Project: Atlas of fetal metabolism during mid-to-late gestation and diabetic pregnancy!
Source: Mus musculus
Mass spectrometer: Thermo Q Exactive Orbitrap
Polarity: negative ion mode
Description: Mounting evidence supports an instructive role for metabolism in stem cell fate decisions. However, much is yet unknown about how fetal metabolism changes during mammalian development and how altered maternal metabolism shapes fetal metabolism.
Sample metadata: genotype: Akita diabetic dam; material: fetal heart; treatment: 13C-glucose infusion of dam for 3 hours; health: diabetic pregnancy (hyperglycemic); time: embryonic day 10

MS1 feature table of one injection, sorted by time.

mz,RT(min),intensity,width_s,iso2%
309.0525,12.01,2.3e4,27,-
351.0094,12.01,2.3e4,24,-
204.0143,12.01,2.1e4,17,-
445.0054,12.01,1.3e4,21,-
194.9050,12.07,2.8e5,58,-
313.1854,12.07,1.8e5,17,-
185.0896,12.07,1.3e5,24,-
203.0879,12.07,1.1e5,27,-
219.0656,12.07,8.9e4,27,-
229.0799,12.07,6.7e4,24,-
285.0378,12.07,5.6e4,27,-
195.9050,12.07,4.5e4,55,-
319.0629,12.07,3.5e4,20,-
243.0808,12.07,3.4e4,27,-
345.0591,12.07,3.1e4,24,-
265.0567,12.07,3.1e4,20,-
251.0620,12.07,2.8e4,24,-
291.0548,12.07,2.6e4,24,-
212.0881,12.07,2.5e4,27,-
269.0727,12.07,2.5e4,24,-
200.9502,12.07,2.3e4,125,-
241.0856,12.07,2.1e4,21,-
349.0306,12.07,1.9e4,24,-
132.0290,12.07,1.9e4,31,-
467.0008,12.07,1.7e4,17,-
389.0233,12.07,1.6e4,21,-
334.1415,12.07,1.5e4,20,-
205.0858,12.07,1.4e4,24,-
278.9201,12.07,1.3e4,138,-
413.1317,12.07,1.2e4,14,-
182.9299,12.13,5.6e4,31,-
223.0873,12.13,3.3e4,24,-
241.0097,12.13,2.7e4,21,-
427.0076,12.13,2.2e4,24,-
331.1832,12.13,2.2e4,17,-
269.0605,12.13,1.6e4,21,-
356.1857,12.13,1.5e4,14,-
315.0603,12.13,1.4e4,24,-
115.9194,12.13,1.3e4,27,-
327.0488,12.13,1.2e4,21,-
118.9256,12.13,1.2e4,75,-
231.0043,12.13,1.2e4,27,-
252.0812,12.13,1.2e4,17,-
301.0645,12.13,1.2e4,17,-
293.0791,12.13,1.1e4,17,-
279.9062,12.13,1.0e4,41,-
367.0286,12.13,1.0e4,14,-
276.9314,12.18,1.5e5,163,-
182.9378,12.18,1.0e5,17,-
138.9863,12.18,8.9e4,121,-
117.9274,12.18,4.1e4,86,-
139.9740,12.18,1.7e4,24,-
410.0414,12.18,1.6e4,160,-
316.8900,12.18,1.5e4,38,-
184.9261,12.18,1.4e4,135,-
182.9412,12.18,1.3e4,17,-
277.9309,12.24,3.2e4,160,-
402.8866,12.24,2.1e4,117,-
221.9353,12.24,2.1e4,135,-
423.9156,12.24,1.5e4,79,-
258.9207,12.30,1.6e5,171,-
220.9355,12.30,1.6e5,167,-
210.0036,12.30,1.4e5,17,-
380.9051,12.30,5.2e4,107,-
186.9646,12.30,4.2e4,114,-
175.0237,12.30,1.5e4,20,-
320.9381,12.30,1.3e4,86,-
480.8642,12.30,1.2e4,132,-
312.1716,12.30,1.2e4,281,-
446.8940,12.30,1.1e4,75,-
332.0644,12.30,1.1e4,100,-
164.9828,12.35,1.7e5,82,-
302.9277,12.35,5.5e4,96,-
241.9645,12.35,4.4e4,86,-
199.9529,12.35,4.0e4,132,-
166.0134,12.35,3.8e4,21,-
210.9911,12.35,3.8e4,20,-
324.9094,12.35,3.0e4,103,-
143.9143,12.35,2.8e4,93,-
263.9468,12.35,2.0e4,107,-
204.9754,12.35,1.8e4,65,-
122.0234,12.35,1.8e4,90,-
225.0070,12.35,1.6e4,17,-
484.8783,12.35,1.4e4,89,-
204.9978,12.35,1.2e4,21,-
165.9825,12.35,1.0e4,65,-
222.9325,12.35,1.0e4,114,-
364.9021,12.35,1.0e4,27,-
213.0033,12.35,1.0e4,14,-
182.9562,12.41,9.6e4,31,-
242.9607,12.41,8.9e4,89,-
264.9429,12.41,4.5e4,110,-
185.0081,12.41,3.4e4,21,-
104.9988,12.41,3.0e4,124,-
259.9204,12.41,3.0e4,167,-
254.9115,12.41,2.8e4,121,-
424.9120,12.41,2.3e4,75,-
440.8714,12.41,1.7e4,107,-
368.9163,12.41,1.5e4,79,-
126.9979,12.41,1.2e4,75,-
198.9876,12.47,1.4e5,20,-
163.9864,12.47,8.1e4,79,-
184.9318,12.47,3.4e4,27,-
346.9346,12.47,2.9e4,72,-
286.9679,12.47,2.1e4,61,-
184.9688,12.47,2.0e4,51,-
345.9382,12.47,2.0e4,72,-
341.1912,12.47,1.8e4,14,-
205.9698,12.47,1.7e4,17,-
178.9663,12.47,1.5e4,128,-
243.9603,12.47,1.4e4,86,-
206.0088,12.47,1.2e4,17,-
208.9902,12.47,1.2e4,47,-
95.0038,12.47,1.1e4,55,-
105.0159,12.47,1.0e4,55,-
152.0705,12.47,9.8e3,191,-
182.8962,12.52,6.9e4,44,-
234.0038,12.52,5.2e4,20,-
301.9313,12.52,2.8e4,100,-
379.9087,12.52,2.2e4,111,-
451.0423,12.52,2.0e4,27,-
225.9987,12.52,1.4e4,34,-
381.9045,12.52,1.3e4,96,-
154.9975,12.52,1.2e4,14,-
94.9546,12.52,1.1e4,44,-
195.0854,12.58,2.9e5,24,-
131.0813,12.58,1.6e5,24,-
235.0783,12.58,6.1e4,27,-
252.0145,12.58,5.4e4,17,-
229.0613,12.58,5.2e4,27,-
369.1973,12.58,4.8e4,20,-
384.1916,12.58,3.6e4,27,-
347.2154,12.58,3.6e4,17,-
178.0587,12.58,3.4e4,27,-
373.0654,12.58,3.3e4,24,-
279.0683,12.58,3.1e4,30,-
184.9519,12.58,3.0e4,96,-
174.1007,12.58,3.0e4,27,-
295.0331,12.58,2.7e4,27,-
253.0762,12.58,2.6e4,24,-
301.0501,12.58,2.2e4,27,-
455.0140,12.58,2.0e4,24,-
355.0550,12.58,1.8e4,33,-
190.0134,12.58,1.6e4,20,-
156.0767,12.58,1.4e4,20,-
362.1475,12.58,1.4e4,23,-
285.9715,12.58,1.4e4,61,-
223.9942,12.58,1.4e4,17,-
293.0629,12.58,1.4e4,30,-
271.0811,12.58,1.3e4,24,-
335.0257,12.58,1.2e4,23,-
395.0469,12.58,1.2e4,24,-
476.9958,12.58,1.1e4,20,-
182.9904,12.63,1.1e5,269,-
182.9383,12.63,9.9e4,51,-
183.0302,12.63,7.0e4,24,-
182.8993,12.63,5.8e4,20,-
213.0835,12.63,4.6e4,27,-
184.9897,12.63,3.3e4,30,-
257.0864,12.63,2.8e4,27,-
211.0593,12.63,2.5e4,27,-
173.0806,12.63,2.2e4,20,-
184.8952,12.63,1.8e4,27,-
377.0364,12.63,1.6e4,23,-
321.0844,12.63,1.5e4,20,-
233.0298,12.63,1.4e4,27,-
173.0438,12.63,1.4e4,41,-
173.1641,12.63,1.4e4,17,-
166.0765,12.63,1.0e4,218,-
241.9937,12.69,1.6e4,13,-
286.9247,12.69,1.0e4,103,-
137.9899,12.74,2.3e4,110,-
194.9443,12.74,1.5e4,142,-
185.9685,12.74,1.5e4,93,-
314.8781,12.74,1.2e4,142,-
253.0098,12.74,1.1e4,30,-
491.9899,12.74,1.1e4,94,-
244.9569,12.74,9.8e3,58,-
160.9684,12.80,5.3e4,139,-
226.9580,12.80,1.5e4,114,-
162.9903,12.80,1.1e4,58,-
439.8750,12.80,1.0e4,110,-
216.9642,12.85,2.0e4,135,-
256.9443,12.85,2.0e4,149,-
238.9338,12.85,1.2e4,128,-
367.9199,12.85,1.1e4,79,-
401.8901,12.85,1.1e4,131,-
188.9934,12.91,2.6e4,27,-
209.1010,12.91,1.8e4,24,-
184.9428,12.91,1.0e4,35,-
187.1191,12.97,1.2e5,28,-
197.9571,12.97,9.1e4,135,-
184.9872,12.97,4.0e4,166,-
198.9661,12.97,1.9e4,142,-
225.0034,13.03,4.0e4,21,-
259.9319,13.03,1.5e4,197,-
316.8901,13.03,1.1e4,49,-
219.9392,13.09,4.6e4,131,-
182.9302,13.09,4.2e4,31,-
182.9802,13.09,3.3e4,42,-
